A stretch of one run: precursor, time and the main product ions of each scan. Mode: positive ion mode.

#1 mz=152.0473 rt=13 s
data = [(58.0656, 194), (59.0734, 322), (86.9927, 80), (88.0045, 50), (97.0095, 78), (100.0244, 473), (101.0249, 112), (102.0220, 78), (105.0033, 251), (106.0041, 70), (107.0010, 59), (107.9599, 422), (108.9610, 54), (110.0083, 52), (118.0349, 184), (123.0137, 64), (128.0193, 850), (129.0203, 258), (130.0166, 158), (146.0299, 171), (147.0309, 73), (152.0473, 999)]

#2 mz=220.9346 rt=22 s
data = [(84.9599, 42), (90.9766, 999), (96.0006, 27), (165.8277, 27), (174.9851, 131), (198.0000, 31)]

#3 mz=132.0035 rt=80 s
data = [(69.0702, 38), (71.9295, 44), (72.0810, 24), (72.9373, 504), (77.0131, 22), (84.9596, 33), (86.0965, 999), (88.0042, 47), (88.0231, 39), (89.0020, 22), (89.9399, 25), (90.9476, 289), (97.0081, 98), (97.0285, 22), (98.0073, 21), (99.0032, 252), (107.9504, 53), (108.9582, 88), (113.9636, 345), (122.0192, 494), (125.9609, 95)]

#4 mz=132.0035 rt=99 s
data = [(69.0702, 40), (71.9296, 51), (72.0810, 29), (72.9373, 524), (84.9598, 32), (86.0965, 999), (87.0040, 24), (88.0044, 53), (88.0232, 37), (89.0018, 30), (89.9399, 49), (90.9031, 24), (90.9477, 313), (97.0082, 107), (97.0284, 23), (99.0032, 358), (107.9504, 82), (108.9581, 95), (113.9636, 386), (122.0192, 688), (125.9609, 122)]

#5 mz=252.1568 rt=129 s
data = [(55.0546, 47), (71.9820, 50), (80.9479, 94), (113.0593, 53), (123.0413, 51), (128.8682, 52), (149.0970, 55), (252.1579, 999)]

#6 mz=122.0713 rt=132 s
data = [(56.9652, 307), (70.0128, 123), (79.0180, 999), (88.0231, 504), (122.0712, 31)]

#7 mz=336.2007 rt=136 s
data = [(57.0339, 367), (75.0393, 342), (80.9480, 694), (90.9765, 548), (97.0645, 999), (156.0387, 414), (157.0025, 539), (159.1174, 431)]

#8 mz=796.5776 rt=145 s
data = [(86.0965, 211), (124.9999, 51), (146.9818, 187), (184.0734, 999), (185.0771, 29)]

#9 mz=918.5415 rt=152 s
data = [(57.0705, 48), (60.0634, 38), (72.0037, 39), (86.0965, 396), (146.9817, 999), (182.0818, 38), (184.0735, 236), (189.1646, 46), (223.2024, 49), (380.6686, 52), (577.5197, 67), (599.4974, 85)]

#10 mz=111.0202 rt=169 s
data = [(60.9732, 48), (87.0041, 120), (88.0043, 999), (89.0020, 123), (97.0096, 869), (98.0076, 107)]

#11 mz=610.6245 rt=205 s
data = [(281.2939, 271), (282.2783, 999), (299.3053, 302), (309.3272, 383), (310.3089, 873), (313.9873, 64), (327.3379, 251), (565.5650, 312), (566.5551, 67)]

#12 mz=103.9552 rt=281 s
data = [(58.0656, 63), (60.0811, 393), (62.9294, 999)]

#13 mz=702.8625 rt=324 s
data = [(64.0633, 57), (90.9766, 654), (119.1406, 69), (158.9641, 567), (192.8526, 62), (211.7752, 62), (226.9515, 999), (359.0681, 67), (362.9272, 124), (434.4725, 67), (510.0425, 64), (586.1423, 77), (594.9501, 79)]

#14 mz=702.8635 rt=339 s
data = [(73.9947, 34), (90.9767, 347), (158.9644, 418), (226.9515, 999), (294.9401, 49), (362.9255, 63), (626.9627, 44)]

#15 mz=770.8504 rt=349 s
data = [(86.0967, 23), (90.9766, 460), (146.9818, 31), (158.9641, 590), (184.0734, 130), (226.9516, 999), (227.9551, 24), (294.9377, 43), (362.9265, 150), (430.9133, 53)]

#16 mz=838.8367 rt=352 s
data = [(86.0965, 92), (90.9766, 404), (146.9819, 152), (158.9642, 494), (184.0733, 269), (226.9516, 999), (294.9378, 56), (362.9262, 195), (430.9131, 125)]

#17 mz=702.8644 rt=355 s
data = [(86.0965, 85), (90.9766, 525), (139.8914, 22), (158.9642, 467), (184.0733, 627), (226.9285, 32), (226.9516, 999), (227.9549, 23), (294.9402, 42), (362.9276, 157), (603.0314, 30)]

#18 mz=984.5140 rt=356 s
data = [(61.9563, 47), (86.0964, 324), (90.9770, 58), (104.0788, 50), (120.1145, 44), (146.9816, 999), (226.9502, 59), (475.2741, 60), (597.4824, 120), (780.5463, 93), (898.4547, 64)]

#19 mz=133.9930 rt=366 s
data = [(51.9405, 44), (64.9276, 26), (71.0294, 23), (80.9955, 23), (89.0020, 317), (90.0007, 999), (91.0005, 334), (98.0073, 278), (99.0060, 837), (100.0058, 243), (101.0110, 122), (102.0104, 55), (108.0112, 63), (110.0163, 59), (113.0167, 54), (117.9595, 112), (118.9595, 42), (119.9572, 272), (120.9656, 53), (121.9566, 91), (121.9659, 20)]

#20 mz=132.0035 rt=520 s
data = [(69.0701, 46), (71.9296, 60), (72.0810, 27), (72.9373, 866), (77.0130, 32), (84.9597, 51), (86.0965, 999), (87.0040, 42), (88.0042, 83), (88.0231, 81), (89.9397, 50), (90.9031, 28), (90.9477, 400), (97.0078, 127), (97.0285, 32), (98.0073, 31), (99.0032, 385), (107.9505, 74), (108.9583, 136), (113.9637, 568), (122.0192, 791), (125.9609, 134)]
